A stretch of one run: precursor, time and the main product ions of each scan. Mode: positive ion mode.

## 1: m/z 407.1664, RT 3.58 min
137.0951 60
149.0583 47
407.1661 999

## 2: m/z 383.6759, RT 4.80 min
107.0480 80
239.1072 63
273.1415 34
298.1293 53
304.1336 110
313.1373 73
326.1613 75
354.6734 53
360.6723 130
361.1711 73
368.6705 200
369.1722 96
369.6790 137
370.1808 52
374.6702 461
375.1711 188
375.6718 63
383.6752 999

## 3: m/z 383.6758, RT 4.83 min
107.0518 91
160.0740 46
226.0930 48
273.1360 64
304.1295 129
313.1343 141
318.1266 58
326.1643 102
335.1566 49
360.6720 85
361.1719 65
368.6732 258
369.1736 163
369.6747 157
370.1857 126
374.6698 528
375.1686 145
383.6761 999

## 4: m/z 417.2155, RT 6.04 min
290.1402 88
299.1382 46
304.1313 67
318.1663 42
332.1598 68
346.1901 73
346.6770 156
347.1819 48
351.6809 38
360.1802 49
360.6775 46
374.7049 47
388.7045 63
389.2112 37
394.7050 45
403.2188 140
403.7268 58
417.2151 999

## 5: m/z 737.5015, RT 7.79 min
95.0841 57
109.1016 47
123.1145 48
164.0070 139
263.2383 123
306.2817 91
337.2718 66
573.4858 73
595.4777 53
599.5029 937
600.5062 246
737.5013 999

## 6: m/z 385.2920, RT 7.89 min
324.3257 210
385.2915 999

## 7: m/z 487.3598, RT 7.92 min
148.9952 105
339.2928 47
340.2938 54
487.3611 999

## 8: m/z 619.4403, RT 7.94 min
289.9392 59
329.9552 66
331.9526 127
349.9643 52
351.9590 93
353.9556 40
393.9677 198
395.9649 48
413.9780 167
415.9715 170
455.9887 187
457.9823 65
475.9940 233
477.9888 404
540.0064 999
541.0078 69
558.0167 335
619.4396 923

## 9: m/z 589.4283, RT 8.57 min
558.0160 25
587.5484 225
589.4288 999

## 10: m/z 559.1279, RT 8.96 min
223.0605 97
224.0608 50
225.0417 76
226.0439 84
285.0074 55
299.0580 51
300.0557 69
301.0599 96
355.0651 67
356.0634 51
357.0612 52
559.1288 999

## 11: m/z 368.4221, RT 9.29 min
324.3228 389
325.3200 67
368.4221 999

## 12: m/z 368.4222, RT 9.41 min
324.3218 602
325.3260 120
368.4236 999

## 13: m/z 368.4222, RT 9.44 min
71.0858 33
203.0490 31
324.3232 556
325.3250 78
368.4231 999

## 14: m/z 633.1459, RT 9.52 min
73.0464 27
223.0633 119
224.0619 55
225.0447 66
285.0055 92
286.0058 29
287.0067 33
299.0524 46
300.0628 33
301.0597 81
355.0675 87
356.0668 99
357.0650 152
358.0587 44
360.0269 29
361.0228 45
372.0992 27
633.1455 999

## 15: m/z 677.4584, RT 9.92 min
365.1043 66
550.4868 55
576.4968 80
674.4263 103
674.7657 75
677.4567 999

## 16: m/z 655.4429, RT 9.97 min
133.0872 59
655.4421 999

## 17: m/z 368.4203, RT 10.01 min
203.0464 18
324.3230 235
325.3267 69
368.4208 999

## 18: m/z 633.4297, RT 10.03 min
630.0665 67
630.4015 66
631.4362 74
633.4313 999

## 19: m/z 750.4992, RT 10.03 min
148.9949 538
184.0708 999
467.2436 41
577.5120 44
599.4984 97
600.5015 66
601.5086 70
602.5228 37
621.4764 218
622.4792 161
623.4933 137
624.4898 44
639.4966 33
747.4885 340
748.4874 172
750.5063 762

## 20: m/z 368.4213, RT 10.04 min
324.3223 337
325.3276 88
368.4206 999

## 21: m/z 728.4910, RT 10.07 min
81.0687 67
95.0844 74
109.1002 119
123.1154 115
137.1309 77
183.0378 144
184.0699 127
263.2374 164
337.2687 115
338.2711 66
339.2838 67
365.1021 70
599.4963 952
600.5007 547
601.5098 437
602.5167 164
603.5225 83
728.4850 999

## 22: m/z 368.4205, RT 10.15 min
60.0823 44
284.2918 187
285.2954 44
324.3236 370
325.3229 91
366.3673 57
368.4209 999

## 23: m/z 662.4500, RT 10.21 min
89.0583 48
133.0848 37
495.2514 37
662.4513 999

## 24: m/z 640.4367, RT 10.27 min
144.0732 53
203.0477 34
283.2604 98
311.2904 37
640.4355 999

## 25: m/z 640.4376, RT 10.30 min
203.0486 38
283.2594 128
311.2894 121
640.4365 999

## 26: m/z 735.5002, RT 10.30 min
89.0611 56
148.9949 73
575.4833 38
589.5208 53
590.5202 31
597.4827 65
598.4769 40
599.5045 32
611.4912 51
612.5060 33
732.1377 130
732.4750 244
732.8029 221
733.1437 71
733.4883 51
735.4984 999

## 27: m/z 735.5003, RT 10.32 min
148.9931 69
164.0074 41
203.0471 38
575.4941 53
589.5051 46
597.4843 88
598.4816 38
611.4975 69
683.4402 38
732.1349 301
732.4736 340
732.8098 241
733.1379 74
733.4749 63
735.4970 999

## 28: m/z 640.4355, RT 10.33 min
283.2599 117
284.2592 52
311.2944 46
640.4337 999

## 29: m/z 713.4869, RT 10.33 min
93.0690 31
121.1014 31
250.1783 31
263.2332 55
272.1952 34
306.2735 51
313.2706 33
337.2667 45
573.4814 104
575.4966 999
576.5002 281
589.5118 176
590.5182 88
713.4853 814

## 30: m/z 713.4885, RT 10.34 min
83.0848 31
95.0845 68
123.1114 46
133.0808 30
137.1282 34
239.2319 46
263.2310 50
306.2755 50
313.2652 51
317.1894 32
327.2833 37
337.2699 60
573.4819 78
575.4949 914
576.5001 237
589.5114 201
590.5163 72
713.4830 999

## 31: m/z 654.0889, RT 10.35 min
177.1089 59
262.2471 158
280.2578 166
281.2621 77
298.2693 198
316.2711 84
354.3668 98
365.0930 70
616.5901 97
634.6040 228
635.6101 144
654.0884 999

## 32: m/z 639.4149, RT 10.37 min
133.0845 67
203.0494 180
283.2597 297
284.8088 95
311.2924 108
639.4161 999

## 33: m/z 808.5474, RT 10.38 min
146.9782 35
203.0494 30
600.4994 27
621.4838 32
745.4747 35
746.4760 43
805.5413 108
808.5438 999

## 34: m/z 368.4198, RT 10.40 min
203.0516 32
324.3220 304
325.3261 66
368.4204 999

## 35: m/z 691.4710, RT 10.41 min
141.1613 39
148.9939 45
177.1028 44
190.9014 42
595.4484 39
688.1139 292
688.4509 442
688.7797 254
689.1143 109
689.5078 41
691.4697 999

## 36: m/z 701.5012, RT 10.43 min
95.0829 61
109.0991 97
135.1144 59
183.0394 143
239.2344 99
245.2229 42
261.2225 63
263.2321 50
313.2702 178
337.2684 68
365.1010 175
384.3194 62
573.4797 623
574.4845 286
575.4957 999
576.4990 392
577.5046 101
600.4965 45

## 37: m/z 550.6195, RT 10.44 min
282.2738 33
547.3691 26
550.6226 999

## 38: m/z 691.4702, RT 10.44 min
85.1027 34
190.8985 69
573.4731 38
688.1091 297
688.4462 418
688.7795 313
689.1170 205
689.4485 41
689.7800 33
691.4695 999

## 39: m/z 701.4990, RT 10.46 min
109.0992 82
121.1005 50
123.1137 75
149.1314 79
155.0076 84
183.0399 114
239.2331 104
261.2177 54
313.2717 123
365.0974 93
366.1035 54
573.4792 612
574.4813 223
575.4963 999
576.4968 331
577.5065 101
603.5187 50
699.4570 49

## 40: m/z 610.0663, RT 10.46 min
283.2616 46
303.0753 47
610.0632 999

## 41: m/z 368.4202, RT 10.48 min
60.0807 18
324.3207 309
325.3273 32
368.4201 999

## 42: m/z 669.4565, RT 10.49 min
133.0843 40
228.1642 31
264.2582 57
282.2732 151
283.2561 32
284.8057 40
300.2888 50
311.2891 75
545.4639 34
573.4745 51
575.4989 44
634.6100 49
652.6192 138
653.6220 48
669.4581 999

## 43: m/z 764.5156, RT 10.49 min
148.9963 32
184.0701 36
228.1696 31
250.1801 32
365.0981 44
575.4969 53
576.4938 64
577.5003 45
764.5150 999

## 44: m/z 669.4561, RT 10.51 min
89.0582 33
177.1111 31
264.2613 42
265.2506 41
282.2770 191
283.2628 58
284.8120 30
300.2848 102
311.2892 52
365.0998 44
545.4408 46
573.4789 48
634.6123 68
635.6117 39
652.6180 136
653.6177 77
669.4580 999

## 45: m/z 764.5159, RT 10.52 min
141.1589 43
164.0065 41
250.1801 50
576.5001 109
577.5064 44
679.4672 32
764.5151 999

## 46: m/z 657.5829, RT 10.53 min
105.0682 141
122.0956 32
133.0797 34
141.1552 32
355.2950 62
358.3045 999
359.3081 391
375.3289 216
384.3203 646
385.3235 128
401.3450 139
402.3508 66
639.5729 163
640.5777 56

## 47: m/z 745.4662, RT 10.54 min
148.9936 634
184.0669 45
597.4806 76
598.4760 96
599.4945 97
601.5127 236
602.5107 145
603.5195 49
619.4583 405
620.4653 193
621.4756 180
622.4811 52
688.1105 57
688.4539 46
742.5018 999
743.0046 851
743.5055 408
745.4716 405

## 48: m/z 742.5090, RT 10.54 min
109.0992 52
121.1005 54
148.9941 420
149.1327 42
167.0042 66
263.2306 75
465.2301 73
467.2470 71
597.4799 266
598.4845 121
599.4952 108
600.5020 59
601.5106 375
602.5113 119
619.4603 350
620.4652 73
621.4664 76
742.5038 999

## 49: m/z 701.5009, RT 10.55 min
109.0977 66
121.0968 66
135.1141 67
183.0397 159
203.0459 66
239.2327 103
261.2144 70
263.2314 87
313.2680 73
365.0978 118
573.4803 567
574.4825 318
575.4929 999
576.4996 317
577.5035 119
698.4794 172
698.9805 122
699.4813 87

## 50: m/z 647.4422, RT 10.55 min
133.0832 51
177.1074 41
535.2885 53
644.0839 319
644.4206 683
644.7569 420
645.0924 118
645.4246 89
647.4428 999

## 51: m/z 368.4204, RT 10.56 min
324.3226 287
325.3250 94
368.4193 999

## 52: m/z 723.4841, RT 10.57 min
95.0831 65
123.1132 81
148.9945 452
183.0389 80
263.2309 98
337.2703 107
573.4772 65
575.4915 120
595.4600 190
597.4787 999
598.4819 447
599.4934 295
600.4967 80
601.5090 109
720.4885 573
720.9908 388
721.4884 250
723.4816 291

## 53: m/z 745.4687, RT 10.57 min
148.9948 739
465.2295 89
467.2461 128
597.4822 101
598.4855 112
599.4908 141
600.4919 73
601.5112 243
602.5164 132
619.4607 372
620.4650 207
621.4781 191
622.4810 78
623.4914 67
742.5022 999
743.0060 763
743.5063 337
745.4645 513

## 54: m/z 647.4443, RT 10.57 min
177.1115 57
644.0881 519
644.4199 755
644.7555 330
645.0869 179
645.4195 77
647.4438 999

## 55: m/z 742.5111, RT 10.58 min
148.9942 615
167.0050 77
263.2301 42
265.2464 43
337.2636 59
465.2277 67
467.2435 49
597.4797 323
598.4846 163
599.4921 158
601.5075 315
602.5179 120
603.5206 44
619.4612 366
620.4624 91
621.4706 96
637.4706 41
742.5023 999

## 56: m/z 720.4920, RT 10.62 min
121.0980 43
123.1154 44
135.1142 45
148.9945 400
183.0386 49
261.2157 68
263.2318 74
335.2523 85
337.2651 90
573.4884 85
575.4955 185
576.5000 153
577.5050 61
595.4603 147
597.4800 999
598.4856 337
599.4933 138
720.4911 683

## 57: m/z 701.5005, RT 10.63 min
81.0698 78
135.1137 97
155.0087 77
183.0375 168
239.2325 136
240.2392 84
313.2681 123
337.2686 93
365.0987 206
573.4823 514
574.4786 310
575.4954 999
576.4996 420
577.5020 109
698.4788 764
698.9813 620
699.4791 319
699.9843 110

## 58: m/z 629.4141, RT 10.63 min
365.1003 139
625.4363 76
625.9352 427
626.4365 344
626.9354 134
629.4095 999

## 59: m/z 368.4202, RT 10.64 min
85.1004 14
203.0508 11
204.0536 11
324.3209 213
325.3221 76
368.4196 999

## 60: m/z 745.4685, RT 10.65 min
148.9944 999
263.2326 48
465.2310 123
467.2471 105
597.4785 287
598.4834 186
599.4885 142
601.5089 168
602.5133 114
619.4622 702
620.4662 308
621.4731 198
622.4911 39
742.1503 70
742.5027 438
743.0067 371
743.5056 213
745.4668 844

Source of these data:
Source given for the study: food metagenome
MS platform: maXis
Preparation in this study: Standard ethanol extraction of food; C18 reversed-phase UHPLC, Bruker maXis Impact QTOF, positive polarity LC-MS/MS.
Study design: Untargeted LC-MS/MS profiling of many fruit, vegetable and mixed food items from the Global FoodOmics project, each extracted with ethanol. The design is a catalogue of different foods, with blanks and standard mixes.
Run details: material: Orange_raw; method: C18 UHPLC, positive mode, maXis Impact; extract: ethanol
Study: GFOP - Food - plate26 fruit/veg mixed
